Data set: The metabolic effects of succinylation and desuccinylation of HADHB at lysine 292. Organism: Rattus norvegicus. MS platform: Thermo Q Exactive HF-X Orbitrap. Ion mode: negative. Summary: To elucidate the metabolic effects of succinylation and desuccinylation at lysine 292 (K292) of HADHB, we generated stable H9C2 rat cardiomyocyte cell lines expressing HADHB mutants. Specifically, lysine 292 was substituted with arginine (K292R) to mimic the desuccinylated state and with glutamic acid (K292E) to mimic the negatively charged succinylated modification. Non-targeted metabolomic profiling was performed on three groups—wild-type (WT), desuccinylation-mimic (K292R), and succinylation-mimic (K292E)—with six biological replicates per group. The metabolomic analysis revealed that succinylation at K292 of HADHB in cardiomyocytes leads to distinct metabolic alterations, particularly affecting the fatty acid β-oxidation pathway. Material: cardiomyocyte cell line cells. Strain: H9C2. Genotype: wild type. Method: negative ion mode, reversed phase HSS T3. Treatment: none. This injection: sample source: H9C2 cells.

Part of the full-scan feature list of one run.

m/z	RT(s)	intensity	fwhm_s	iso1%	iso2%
282.966	293	7.8e5	22	-	-
361.042	293	7.5e5	12	-	-
132.029	293	6.5e5	46	-	-
215.032	293	6.1e5	40	-	-
112.980	293	5.9e5	7	-	-
162.893	293	5.4e5	37	-	-
170.044	293	4.9e5	15	-	-
213.112	294	3.2e6	7	-	-
166.013	294	2.7e6	6	-	-
351.112	294	2.5e6	13	-	-
278.143	294	1.3e6	3	-	-
247.097	294	9.4e5	6	-	-
143.020	294	6.5e5	15	-	-
212.927	294	6.1e5	28	-	-
197.080	295	1.9e6	6	-	-
269.175	295	1.2e6	5	-	-
207.069	295	1.0e6	12	-	-
514.168	295	7.2e5	5	-	-
121.101	295	7.0e5	3	-	-
163.039	295	6.9e5	17	-	-
217.047	295	6.3e5	3	-	-
241.108	295	5.7e5	10	-	-
212.910	295	5.1e5	9	-	-
524.929	295	4.7e5	12	-	-
294.480	295	8.1e5	64	-	-
119.946	295	7.5e5	43	-	-
229.050	295	5.9e5	8	-	-
230.122	296	1.5e6	6	-	-
274.201	296	8.4e5	4	-	-
394.132	296	7.7e5	10	-	-
116.042	296	6.2e5	40	-	-
213.186	296	6.1e5	54	-	-
574.275	296	5.2e5	10	-	-
259.100	297	4.4e6	13	-	-
556.230	297	3.3e6	4	-	-
355.169	297	1.3e6	8	-	-
125.060	297	1.0e6	6	-	-
159.101	298	3.4e6	7	-	-
283.137	298	2.4e6	4	-	-
370.168	298	1.9e6	3	-	-
308.163	298	1.8e6	4	-	-
75.008	298	6.8e5	74	-	-
559.234	298	6.8e5	7	-	-
178.086	298	8.7e5	5	-	-
108.901	298	5.2e5	15	-	-
273.474	298	4.6e5	7	-	-
330.174	299	5.9e6	6	20	-
167.070	299	2.7e6	5	-	-
252.197	299	9.4e5	6	-	-
359.165	300	3.7e6	6	19	-
192.958	300	8.3e5	40	-	-
231.124	300	8.0e5	8	-	-
285.134	300	7.4e5	8	-	-
352.156	300	5.7e5	5	-	-
279.121	301	2.8e6	8	-	-
255.076	301	7.8e5	7	-	-
319.121	301	5.8e5	10	-	-
558.230	301	2.1e6	9	-	-
243.124	301	1.2e6	5	-	-
251.090	301	6.0e5	5	-	-
211.096	302	2.0e6	9	-	-
269.088	302	1.6e6	10	-	-
163.092	302	9.4e5	15	-	-
167.107	302	9.3e5	9	-	-
184.061	302	4.7e5	22	-	-
120.037	303	2.6e6	133	-	-
158.060	303	1.8e6	16	-	-
586.241	303	1.3e6	4	-	-
301.069	303	8.9e5	10	-	-
253.217	303	6.8e5	56	-	-
239.091	303	5.4e5	24	-	-
109.039	303	5.0e5	11	-	-
174.121	303	4.7e5	10	-	-
192.944	304	2.1e6	6	-	-
148.015	304	1.7e6	4	-	-
151.050	304	1.4e6	6	-	-
259.056	304	5.1e5	4	-	-
157.013	304	4.9e5	40	-	-
270.955	304	4.8e5	3	-	-
87.011	304	4.7e5	14	-	-
127.075	304	3.9e6	5	-	-
160.052	304	2.4e6	4	-	-
257.058	304	1.9e6	4	-	-
237.111	304	1.2e6	4	-	-
357.222	304	9.6e5	5	-	-
316.158	304	9.3e5	5	-	-
377.036	304	7.9e5	15	-	-
178.026	304	7.1e5	3	-	-
263.876	304	6.3e5	6	-	-
88.011	304	6.2e5	51	-	-
159.044	304	6.1e5	3	-	-
98.955	304	5.4e5	8	-	-
144.961	304	5.0e5	4	-	-
195.102	305	5.4e6	5	14	-
287.150	305	1.2e6	7	-	-
114.019	305	8.5e5	74	-	-
191.071	305	8.2e5	9	-	-
134.006	305	7.1e5	7	-	-
153.128	305	6.7e5	8	-	-
158.126	305	5.1e5	13	-	-
78.961	305	4.9e5	13	-	-
192.066	305	4.7e5	13	-	-
164.017	306	2.7e6	3	-	-
345.149	306	1.8e6	7	-	-
818.582	306	8.8e5	10	-	-
195.065	306	8.3e5	5	-	-
313.111	306	7.9e5	16	-	-
191.055	306	5.7e5	64	-	-
386.211	307	6.1e6	5	22	-
524.246	307	5.4e6	4	27	-
306.077	307	4.2e6	7	14	-
348.145	307	1.6e6	4	-	-
634.267	307	1.2e6	7	-	-
154.989	307	3.8e6	4	-	-
240.080	307	6.6e5	46	-	-
251.164	307	6.3e5	5	-	-
299.186	307	5.8e5	22	-	-
308.957	307	5.6e5	22	-	-
139.075	308	2.7e6	4	-	-
109.028	308	4.8e5	23	-	-
293.096	309	1.6e6	3	-	-
265.108	309	1.1e6	7	-	-
297.134	309	5.7e5	27	-	-
127.112	310	9.3e5	5	-	-
178.026	310	8.1e5	5	-	-
379.044	310	6.1e5	5	-	-
362.160	310	1.0e6	3	-	-
254.030	310	8.8e5	4	-	-
415.065	310	8.2e5	4	-	-
151.076	310	6.9e5	4	-	-
255.160	310	6.4e5	5	-	-
257.176	310	6.3e5	16	-	-
100.003	310	5.4e5	16	-	-
340.153	311	3.7e6	4	-	-
324.180	311	3.7e6	4	25	-
300.135	311	3.3e6	4	-	-
264.157	311	2.7e6	4	-	-
225.148	311	1.9e6	4	-	-
508.177	311	1.2e6	4	-	-
362.135	311	1.1e6	3	-	-
161.036	311	7.0e5	6	-	-
243.157	311	6.9e5	8	-	-
119.049	311	5.9e5	4	-	-
133.013	311	5.3e5	46	-	-
224.165	311	5.1e5	3	-	-
227.164	311	5.1e5	14	-	-
247.097	312	2.5e6	6	-	-
273.171	312	5.9e5	5	-	-
336.128	313	1.4e6	8	-	-
283.155	313	1.2e6	6	-	-
379.132	313	9.1e5	3	-	-
235.133	313	6.0e5	14	-	-
133.050	313	5.4e5	59	-	-
201.148	313	4.0e6	4	16	-
590.200	313	1.1e6	9	-	-
283.116	313	6.5e5	4	-	-
176.092	313	5.2e5	60	-	-
271.118	314	1.7e6	5	-	-
302.533	314	8.5e5	10	-	-
111.008	314	7.7e5	75	-	-
450.172	315	4.2e6	4	-	-
401.086	315	3.9e6	4	17	-
217.002	315	3.0e6	100	-	-
227.129	315	2.9e6	8	15	-
221.118	315	7.9e5	8	-	-
196.060	315	5.9e5	5	-	-
540.239	315	5.2e5	6	-	-
242.079	315	5.1e5	12	-	-
225.112	316	3.2e6	5	12	-
168.030	316	8.2e5	7	-	-
181.122	316	5.4e5	8	-	-
224.028	316	2.6e6	4	-	-
165.054	316	1.8e6	6	-	-
225.025	316	1.5e6	4	-	-
219.066	316	1.5e6	4	-	-
255.055	316	1.5e6	4	-	-
210.930	316	9.5e5	72	-	-
410.162	316	8.4e5	7	-	-
83.024	317	1.4e6	10	-	-
292.158	317	1.0e6	4	-	-
166.086	317	8.4e5	4	-	-
282.966	317	6.6e5	8	-	-
327.113	317	4.8e5	10	-	-
191.107	317	4.7e5	13	-	-
267.160	318	2.9e6	5	-	-
241.108	318	1.1e6	5	-	-
290.196	318	9.9e5	3	-	-
329.233	318	8.2e5	7	-	-
344.188	319	4.8e6	7	21	-
338.178	319	4.4e6	10	24	-
171.979	319	3.0e6	4	-	-
207.019	319	1.8e6	4	-	-
309.100	319	1.4e6	15	-	-
237.113	319	1.3e6	4	-	-
173.977	319	1.1e6	4	-	-
378.992	319	1.0e6	13	-	-
207.066	319	8.9e5	7	-	-
266.212	319	8.4e5	6	-	-
153.128	319	6.7e5	4	-	-
366.171	319	5.9e5	5	-	-
184.105	319	5.7e5	4	-	-
526.294	319	5.3e5	9	-	-
301.005	319	2.0e6	4	-	-
267.123	319	9.6e5	13	-	-
336.982	319	7.7e5	5	-	-
218.103	319	6.9e5	36	-	-
281.140	320	1.3e6	10	-	-
443.169	320	8.4e5	4	-	-
159.044	320	7.1e5	4	-	-
223.098	320	5.1e5	19	-	-
187.133	321	4.5e6	4	-	-
548.206	321	4.1e6	4	28	-
245.079	321	3.1e6	4	-	-
251.094	321	1.5e6	5	-	-
119.085	321	9.9e5	4	-	-
98.024	321	9.5e5	74	-	-
193.087	321	6.3e5	8	-	-
191.071	321	6.1e5	4	-	-
130.081	321	5.0e5	12	-	-
405.104	321	4.9e5	6	-	-
522.196	322	4.8e6	4	27	-
373.179	322	2.7e6	6	24	-
247.097	322	2.2e6	5	-	-
265.110	322	2.2e6	9	-	-
345.046	322	2.0e6	15	-	-
221.035	322	7.8e5	5	-	-
203.107	322	7.0e5	5	-	-
243.160	322	5.0e5	14	-	-
239.128	322	3.5e6	5	-	-
207.139	322	2.8e6	5	-	-
218.961	322	1.4e6	5	-	-
160.955	322	1.1e6	4	-	-
220.959	322	8.6e5	6	-	-
233.118	322	6.4e5	17	-	-
280.114	322	6.2e5	8	-	-
409.152	322	6.0e5	17	-	-
162.953	322	5.8e5	5	-	-
196.024	322	5.0e5	6	-	-
291.125	323	4.1e6	6	23	-
261.114	323	2.4e6	5	-	-
179.069	323	2.2e6	5	-	-
285.126	323	2.1e6	14	-	-
297.170	323	8.8e5	9	-	-
223.018	323	8.5e5	3	-	-
116.042	323	5.3e5	5	-	-
423.264	323	4.9e5	10	-	-
141.070	324	2.0e6	4	-	-
488.244	324	1.7e6	8	-	-
304.155	324	1.5e6	4	-	-
394.132	324	1.1e6	4	-	-
257.139	324	1.0e6	10	-	-
326.141	324	8.9e5	10	-	-
330.174	324	6.9e5	10	-	-
235.145	324	5.9e5	10	-	-
237.149	324	4.8e5	13	-	-
338.047	325	5.2e6	4	-	-
272.089	325	3.4e6	8	-	-
298.994	325	2.9e6	4	-	-
273.127	325	1.2e6	8	-	-
163.112	325	7.1e5	6	-	-
304.061	325	7.0e5	3	-	-
269.140	325	2.7e6	7	12	-
179.107	325	8.1e5	4	-	-
97.065	325	6.3e5	42	-	-
209.084	326	2.5e6	6	13	-
224.028	326	1.2e6	5	-	-
225.025	326	9.9e5	4	-	-
277.145	326	8.2e5	4	-	-
255.054	326	8.1e5	3	-	-
202.072	326	4.8e5	16	-	-
302.533	326	4.7e5	3	-	-
135.080	327	6.0e6	4	-	-
340.159	327	3.3e6	4	21	-
253.127	327	1.1e6	5	-	-
431.228	327	9.2e5	7	-	-
94.989	327	5.4e5	14	-	-
328.158	327	5.3e5	6	-	-
600.326	328	4.9e5	14	-	-
209.118	328	2.1e6	15	-	-
234.112	328	9.2e5	4	-	-
346.054	328	7.9e5	49	-	-
385.179	328	6.3e5	4	-	-
192.066	328	5.8e5	10	-	-
193.123	328	5.6e5	7	-	-
171.045	328	5.5e5	3	-	-
417.321	328	5.0e5	7	-	-
509.284	329	3.4e6	4	31	-
471.324	329	2.4e6	3	-	-
493.310	329	1.9e6	3	-	-
443.169	329	1.8e6	4	-	-
180.030	329	1.4e6	8	-	-
469.261	329	9.1e5	4	-	-
600.318	329	7.3e5	8	-	-
198.158	329	6.8e5	3	-	-
271.154	329	6.4e5	40	-	-
257.239	329	5.8e5	12	-	-
393.043	329	5.1e5	9	-	-
160.060	329	4.7e5	22	-	-
173.117	330	5.0e6	6	9	-
590.200	330	2.4e6	5	-	-
143.049	330	2.2e6	5	-	-
155.034	330	5.2e5	10	-	-
187.133	331	3.7e6	10	-	-
209.067	331	5.5e5	31	-	-
139.075	331	5.3e5	10	-	-
846.625	331	5.1e5	16	-	-
263.128	331	6.2e6	4	-	-
359.165	331	4.1e6	7	23	-
165.091	331	3.1e6	4	-	-
155.001	331	2.0e6	104	-	-
211.096	331	1.7e6	4	-	-
167.106	331	7.7e5	8	-	-
155.107	332	3.6e6	4	-	-
498.288	332	1.1e6	12	-	-
489.212	332	7.0e5	13	-	-
195.065	332	6.3e5	5	-	-
121.038	332	5.4e5	53	-	-
281.101	332	5.1e5	3	-	-
744.552	332	4.9e5	6	-	-
291.124	333	3.6e6	4	19	-
125.023	333	3.4e6	7	-	-
256.191	333	2.5e6	5	-	-
319.070	333	9.7e5	6	-	-
588.188	333	6.2e5	7	-	-
297.089	334	6.3e6	4	15	31
343.115	334	2.8e6	4	-	-
199.112	334	2.0e6	4	-	-
191.106	334	1.7e6	5	-	-
359.089	334	1.1e6	3	-	-
167.053	334	8.9e5	7	-	-
301.165	334	8.2e5	15	-	-
223.018	334	8.0e5	6	-	-
189.128	334	6.4e5	5	-	-
188.136	334	5.3e5	10	-	-
101.019	334	5.1e5	30	-	-
249.150	334	4.7e5	4	-	-
135.049	334	4.6e5	23	-	-
325.165	334	2.0e6	4	-	-
207.065	334	1.3e6	5	-	-
336.127	334	1.1e6	6	-	-
323.148	334	1.0e6	5	-	-
308.199	334	8.7e5	4	-	-
327.217	334	5.5e5	29	-	-
419.127	334	4.8e5	3	-	-
303.084	335	7.4e5	20	-	-
154.062	335	7.0e5	5	-	-
201.025	335	6.9e5	55	-	-
301.023	335	6.5e5	10	-	-
144.044	335	6.4e5	22	-	-
282.252	335	5.8e5	14	-	-
255.123	335	5.3e5	5	-	-
315.057	336	3.0e6	3	31	-
179.070	336	2.4e6	5	-	-
197.808	336	2.0e6	69	-	-
351.034	336	1.9e6	5	-	-
353.030	336	9.1e5	4	-	-
206.116	336	8.7e5	4	-	-
271.191	336	6.0e5	18	-	-
205.086	336	6.0e5	10	-	-
123.080	336	5.6e5	3	-	-
234.158	336	5.5e5	18	-	-
148.043	336	5.2e5	19	-	-
227.129	337	3.7e6	6	-	-
234.975	337	3.7e6	67	-	-
445.185	337	1.4e6	3	-	-
199.804	337	1.2e6	35	-	-
481.163	337	1.0e6	3	-	-
110.024	337	5.7e5	17	-	-
197.060	337	1.8e6	3	-	-
299.185	337	7.2e5	35	-	-
159.938	337	6.4e5	30	-	-
157.013	337	6.1e5	4	-	-
115.920	337	5.0e5	44	-	-
359.208	337	4.8e5	7	-	-
215.164	338	5.7e6	4	17	-
818.587	338	2.7e6	5	-	-
305.082	338	1.4e6	4	-	-
327.180	338	1.1e6	4	-	-
600.326	338	1.0e6	20	-	-
193.123	338	8.6e5	7	-	-
115.058	338	6.0e5	17	-	-
275.222	338	5.1e5	4	-	-
152.002	338	5.0e5	9	-	-
481.312	338	4.6e5	3	-	-
231.102	339	3.1e6	5	19	-
221.118	339	2.0e6	5	-	-
358.206	339	1.1e6	7	-	-
352.075	339	6.1e5	15	-	-
237.148	340	5.7e6	4	17	-
373.044	340	2.6e6	12	31	-
287.223	340	2.4e6	10	19	-
125.096	340	2.4e6	4	-	-
299.026	340	2.4e6	16	31	-
427.031	340	1.1e6	9	-	-
236.140	340	9.6e5	3	-	-
885.549	340	5.2e5	14	-	-
251.113	340	3.9e6	4	16	-
314.161	340	1.6e6	4	-	-
287.090	340	8.0e5	3	-	-
279.124	340	5.9e5	17	-	-
